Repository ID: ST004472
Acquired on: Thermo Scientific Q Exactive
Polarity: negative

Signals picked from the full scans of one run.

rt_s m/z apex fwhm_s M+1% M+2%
171 268.930 7.6e5 5 - -
171 421.260 1.4e5 3 - -
171 448.065 1.4e5 4 - -
171 79.957 1.3e5 2 - -
171 668.350 1.3e5 3 - -
171 230.996 1.3e5 5 - -
172 313.238 4.2e5 6 - -
172 460.217 3.9e5 7 - -
172 264.631 3.8e5 4 - -
172 453.221 3.7e5 5 - -
172 464.246 2.2e5 8 - -
172 239.129 2.2e5 2 - -
172 343.131 1.5e5 5 - -
172 300.987 1.3e5 4 - -
172 270.928 7.9e5 5 - -
172 313.119 4.3e5 7 - -
172 215.015 2.7e5 13 - -
172 162.056 2.1e5 5 - -
172 279.160 1.5e5 2 - -
172 293.139 1.1e5 5 - -
172 445.186 8.9e5 5 20 -
172 267.090 5.8e5 29 - -
172 490.263 4.5e5 8 36 -
172 149.009 3.7e5 1 - -
172 174.059 3.4e5 6 - -
172 136.040 2.4e5 5 - -
172 702.280 2.1e5 2 - -
172 227.129 2.0e5 8 - -
172 335.151 1.9e5 4 - -
172 221.104 1.4e5 6 - -
172 347.244 1.3e5 3 - -
172 223.097 1.2e5 7 - -
172 503.338 1.2e5 3 - -
173 517.282 9.0e5 6 - -
173 514.646 4.3e5 4 - -
173 153.981 4.0e5 5 - -
173 115.040 4.0e5 66 - -
173 926.471 2.5e5 3 72 -
173 465.103 2.4e5 5 - -
173 373.296 2.4e5 4 - -
173 467.102 2.3e5 4 - -
173 485.248 2.2e5 2 - -
173 331.191 1.6e5 4 - -
173 626.387 1.5e5 4 103 -
173 385.178 1.4e5 3 - -
173 281.139 1.4e5 8 - -
173 113.061 1.4e5 10 - -
173 255.360 1.3e5 3 - -
173 243.124 1.2e5 10 - -
173 173.118 1.2e5 5 - -
173 889.533 1.1e5 3 - -
173 83.014 1.1e5 2 - -
173 719.464 1.1e5 3 - -
173 704.295 5.2e5 3 31 -
173 462.232 2.8e5 8 - -
173 180.842 2.6e5 3 - -
173 185.118 2.1e5 5 - -
173 515.667 1.8e5 5 - -
173 461.221 1.1e5 3 - -
173 255.009 6.4e5 5 - -
173 270.617 6.0e5 6 42 -
173 375.042 2.0e5 5 - -
173 445.317 2.0e5 6 - -
173 178.844 1.9e5 3 - -
173 462.195 1.8e5 5 - -
173 169.087 1.7e5 14 - -
174 514.656 6.0e5 3 29 -
174 166.040 5.7e5 4 - -
174 374.045 3.2e5 5 - -
174 199.097 1.3e5 8 - -
174 187.097 1.3e5 6 - -
174 513.911 5.8e5 6 32 -
174 272.127 2.7e5 6 - -
174 834.528 2.2e5 5 - -
174 518.285 2.1e5 5 - -
174 99.045 1.8e5 7 - -
174 544.258 1.5e5 2 - -
174 511.899 1.4e5 4 - -
174 213.077 1.0e5 4 - -
174 100.004 4.2e5 6 - -
174 681.377 3.3e5 6 48 -
174 185.082 1.8e5 9 - -
174 340.184 1.6e5 5 - -
174 352.212 1.6e5 5 - -
174 183.102 1.6e5 2 - -
174 397.114 1.4e5 4 - -
174 535.197 1.4e5 4 - -
174 149.060 1.3e5 3 - -
174 512.636 1.3e5 3 - -
174 265.144 1.3e5 6 - -
174 301.005 1.3e5 3 - -
174 169.050 1.2e5 5 - -
174 331.264 1.1e5 3 - -
174 267.160 1.1e5 5 - -
174 203.092 1.1e5 6 - -
174 923.503 7.7e5 6 56 25
174 171.102 4.8e5 7 - -
174 405.286 4.1e5 4 - -
174 226.061 3.1e5 4 - -
174 151.040 2.5e5 9 - -
174 574.269 2.4e5 4 - -
174 140.919 2.3e5 5 - -
174 142.917 2.1e5 4 - -
174 431.338 2.1e5 5 - -
174 333.207 1.8e5 5 - -
174 209.118 1.3e5 3 - -
174 119.976 1.1e5 5 - -
174 171.066 1.1e5 9 - -
174 365.196 1.1e5 3 - -
174 213.113 1.0e5 4 - -
174 317.175 1.0e5 2 - -
175 149.009 5.3e5 4 - -
175 810.529 2.0e5 6 - -
175 211.097 1.8e5 6 - -
175 347.207 1.8e5 6 - -
175 338.012 1.6e5 9 - -
175 353.233 1.3e5 7 - -
175 160.040 1.2e5 5 - -
175 279.160 1.2e5 4 - -
175 112.985 1.1e5 6 - -
175 462.758 2.9e5 5 - -
175 881.517 1.4e5 4 - -
175 279.614 1.3e5 8 - -
175 325.202 1.1e5 4 - -
175 269.139 1.1e5 11 - -
175 118.030 1.0e5 7 - -
175 514.664 4.0e5 6 - -
175 409.272 3.9e5 3 23 23
175 224.027 3.5e5 4 - -
175 513.920 3.5e5 6 - -
175 209.045 3.3e5 5 - -
175 135.045 3.3e5 7 - -
175 167.037 2.6e5 2 - -
175 806.496 2.6e5 4 45 -
175 243.171 1.9e5 4 - -
175 311.222 1.4e5 6 - -
175 301.060 1.3e5 3 - -
175 406.288 1.2e5 3 - -
175 835.531 1.0e5 3 - -
175 178.027 1.0e5 3 - -
176 241.039 7.6e5 4 - -
176 271.625 6.9e5 6 - -
176 260.104 4.3e5 5 14 -
176 479.373 4.0e5 3 29 -
176 421.155 2.2e5 3 - -
176 223.037 1.8e5 4 - -
176 434.200 1.3e5 5 - -
176 271.155 1.1e5 11 - -
176 344.157 1.1e5 4 - -
176 449.173 7.0e5 3 29 28
176 883.532 3.1e5 4 52 -
176 436.216 2.7e5 4 - -
176 339.145 2.1e5 4 - -
176 365.015 1.8e5 3 - -
176 132.056 1.6e5 4 - -
176 766.537 1.4e5 2 - -
176 279.012 1.4e5 2 - -
176 468.317 1.3e5 3 - -
176 811.532 1.1e5 1 - -
176 429.029 1.0e5 2 - -
176 886.551 7.0e5 4 29 -
176 857.517 6.4e5 4 51 20
176 412.217 4.9e5 4 28 -
176 762.507 4.5e5 3 55 -
176 410.220 3.6e5 3 17 -
176 738.507 2.5e5 3 44 -
176 764.522 2.2e5 3 - -
176 427.031 2.0e5 2 - -
176 469.310 1.7e5 3 - -
176 407.257 1.5e5 4 - -
176 155.071 1.4e5 11 - -
176 132.900 1.1e5 2 - -
177 408.184 4.7e5 5 20 -
177 206.082 3.2e5 5 - -
177 277.015 3.0e5 3 - -
177 504.242 1.7e5 4 - -
177 381.242 1.4e5 3 - -
177 325.166 1.3e5 4 - -
177 403.234 1.2e5 6 - -
177 217.062 1.2e5 2 - -
177 299.026 8.8e5 5 - -
177 192.066 8.4e5 6 14 -
177 467.314 5.2e5 3 - -
177 337.215 1.9e5 3 - -
177 333.192 1.7e5 6 - -
177 160.043 1.6e5 5 - -
177 301.023 1.5e5 5 - -
177 155.107 1.1e5 13 - -
177 97.066 1.1e5 9 - -
177 391.198 1.0e5 5 - -
177 353.013 4.6e5 4 19 44
177 146.024 3.3e5 6 - -
177 299.186 1.8e5 8 - -
177 300.025 1.8e5 3 - -
177 283.191 1.0e5 7 - -
178 242.176 6.8e5 4 16 -
178 101.061 5.6e5 67 - -
178 345.087 2.5e5 18 - -
178 367.212 2.3e5 8 - -
178 297.170 1.9e5 10 - -
178 166.062 1.9e5 7 - -
178 400.180 1.8e5 4 - -
178 194.057 1.7e5 5 - -
178 354.134 1.6e5 3 - -
178 200.050 1.6e5 8 - -
178 511.703 1.3e5 4 - -
178 332.150 1.2e5 3 - -
178 295.155 1.2e5 9 - -
178 228.044 1.1e5 8 - -
178 303.137 1.0e5 3 - -
178 661.275 7.8e5 6 37 -
178 627.349 7.3e5 5 - -
178 427.169 5.7e5 6 - -
178 628.361 5.0e5 5 - -
178 331.143 4.9e5 4 37 -
178 285.207 4.2e5 5 27 -
178 596.291 2.1e5 5 - -
178 437.267 1.6e5 6 - -
178 342.134 1.5e5 3 - -
178 369.228 1.5e5 6 - -
178 319.027 1.4e5 10 - -
178 377.173 1.1e5 4 - -
178 522.252 1.1e5 3 - -
178 652.383 1.0e5 3 - -
178 393.045 1.0e5 4 - -
178 305.160 6.7e5 5 16 -
178 317.161 4.7e5 6 20 -
178 451.214 3.6e5 4 35 -
178 384.185 1.9e5 5 - -
178 426.196 1.5e5 5 - -
178 933.532 1.3e5 6 68 -
178 231.077 1.3e5 9 - -
178 341.137 1.2e5 5 - -
178 283.051 1.1e5 8 - -
179 526.293 2.6e5 5 - -
179 528.310 2.4e5 6 - -
179 598.372 1.2e5 6 - -
179 949.528 1.0e5 7 - -
179 476.278 5.8e5 5 32 -
179 568.362 5.7e5 5 - -
179 478.294 4.5e5 6 33 -
179 568.268 3.5e5 5 38 -
179 257.176 2.5e5 5 - -
179 331.176 1.8e5 6 - -
179 504.309 1.7e5 5 - -
179 680.414 1.4e5 4 - -
179 315.145 1.2e5 6 - -
179 581.929 1.2e5 5 - -
179 534.305 1.0e5 6 - -
179 231.124 1.0e5 6 - -
179 595.288 5.6e5 6 - -
179 508.341 5.4e5 6 - -
179 87.045 4.8e5 208 - -
179 643.288 4.1e5 5 33 -
179 632.300 4.1e5 7 - -
179 319.176 3.5e5 5 - -
179 465.305 3.4e5 7 - -
179 663.291 2.3e5 5 - -
179 585.359 2.2e5 6 - -
179 429.165 2.1e5 5 - -
179 645.304 2.1e5 5 - -
179 620.334 2.0e5 6 35 -
179 190.051 1.9e5 6 - -
179 597.305 1.9e5 6 - -
179 552.330 1.5e5 5 - -
179 474.147 1.5e5 3 - -
179 409.236 1.4e5 6 - -
179 181.077 4.6e5 5 - -
179 621.299 3.4e5 5 27 -
179 571.288 2.3e5 6 - -
179 544.268 2.3e5 6 - -
179 540.330 2.2e5 5 32 -
179 498.264 2.2e5 8 - -
179 428.211 1.7e5 5 - -
179 99.008 1.7e5 5 - -
179 634.317 1.5e5 5 - -
179 629.366 1.3e5 6 - -
179 582.824 1.2e5 2 - -
179 377.218 1.2e5 5 - -
180 462.286 5.6e5 6 32 -
180 604.323 4.0e5 5 - -
180 178.051 2.2e5 8 - -
180 466.293 1.8e5 5 - -
180 433.235 1.5e5 7 - -
180 697.356 1.4e5 6 - -
180 428.172 1.4e5 5 - -
180 496.268 1.3e5 6 - -
180 117.056 1.3e5 14 - -
180 273.171 1.2e5 5 - -
180 167.061 5.1e5 5 - -
180 174.056 4.0e5 6 - -
180 225.007 2.6e5 9 - -
180 544.317 2.5e5 6 36 30
180 307.112 1.9e5 7 - -
180 633.304 1.8e5 6 - -
180 171.056 1.8e5 9 - -
180 509.345 1.7e5 6 - -
180 569.365 1.7e5 6 - -
180 157.087 1.6e5 23 - -
180 525.664 1.5e5 7 56 -
180 457.235 1.0e5 6 - -
180 524.657 1.0e5 5 - -
180 556.319 8.5e5 6 30 -
180 172.098 8.2e5 6 - -
180 584.356 6.8e5 6 - -
180 285.126 1.9e5 6 - -
180 596.392 1.7e5 5 - -
180 146.028 1.6e5 6 - -
180 361.182 1.2e5 4 - -
181 888.574 2.1e5 10 57 -
181 838.559 1.7e5 24 - -
181 557.301 1.5e5 6 - -
181 605.326 1.4e5 6 - -
181 205.070 1.4e5 7 - -
181 255.141 1.3e5 6 - -
181 485.092 1.3e5 5 - -
181 488.091 1.1e5 6 - -
181 245.093 1.0e5 6 - -
181 158.082 3.1e5 6 - -
181 588.330 1.1e5 5 - -
181 865.578 4.5e5 36 - -
181 515.102 2.9e5 6 20 -
181 143.071 1.7e5 20 - -
181 278.995 1.0e5 6 - -
182 130.087 5.5e5 39 - -
182 173.043 3.0e5 9 - -
182 224.165 2.1e5 10 - -
182 303.146 2.3e5 9 - -
182 98.967 2.2e5 25 - -
182 335.171 1.7e5 7 - -
182 147.066 6.0e5 14 - -
182 98.025 4.1e5 21 - -
182 99.009 1.7e5 9 - -
182 814.516 1.3e5 21 - -
183 518.101 1.8e5 7 - -
183 398.104 1.8e5 10 - -
183 137.024 1.1e5 22 - -
183 103.040 2.5e5 9 - -
183 120.016 1.1e5 47 - -
184 841.534 2.9e5 23 72 -
184 286.050 1.7e5 11 - -
184 296.029 1.7e5 10 - -
184 166.018 1.6e5 20 - -
184 242.103 1.6e5 9 - -
184 864.530 1.1e5 18 - -
184 274.050 1.1e5 12 - -
184 294.032 4.6e5 9 - -
184 105.989 2.1e5 12 - -
184 341.032 1.8e5 13 - -
184 96.960 1.2e5 16 - -
184 311.040 1.1e5 10 - -
184 273.066 4.9e5 10 - -
184 180.078 3.4e5 10 - -
184 226.083 1.8e5 9 - -
184 153.868 1.7e5 8 - -
184 300.067 1.1e5 15 - -
185 840.531 5.4e5 34 - -
185 100.004 4.1e5 9 - -
185 792.531 4.0e5 34 - -
185 260.044 3.6e5 9 - -
185 164.836 3.5e5 4 - -
185 309.043 3.0e5 11 - -
185 193.815 1.1e5 5 - -
185 261.055 5.3e5 12 16 -
185 305.056 3.3e5 12 - -
185 272.035 2.4e5 10 26 -
185 259.039 1.7e5 10 - -
185 227.067 1.3e5 13 - -
185 371.104 1.2e5 36 - -
185 262.041 1.1e5 10 - -
185 75.008 5.8e5 42 - -
185 116.071 2.6e5 40 - -
185 201.802 2.1e5 4 - -
185 225.051 1.6e5 13 - -
185 155.865 1.1e5 8 - -
186 96.970 5.1e5 34 - -
186 248.034 1.0e5 9 - -
186 818.530 3.8e5 35 - -
186 142.973 1.2e5 8 - -
187 250.981 4.2e5 8 - -
187 256.040 2.5e5 9 - -
187 252.978 1.6e5 8 - -
187 220.971 1.3e5 13 - -
187 195.976 1.3e5 7 - -
187 193.979 1.1e5 7 - -
187 92.928 9.0e5 46 - -
187 136.891 6.4e5 24 - -
187 94.925 6.2e5 45 - -
187 819.530 1.7e5 21 - -
187 116.972 1.5e5 38 - -
187 115.003 1.1e5 26 - -
188 817.534 5.3e5 34 - -
188 794.528 1.5e5 34 - -
188 135.894 2.4e5 23 - -
189 132.900 1.1e5 22 - -
189 793.535 1.9e5 21 - -
189 208.934 3.0e5 11 - -
189 210.931 1.2e5 12 - -
189 96.922 1.2e5 46 - -
190 276.978 3.3e5 36 - -
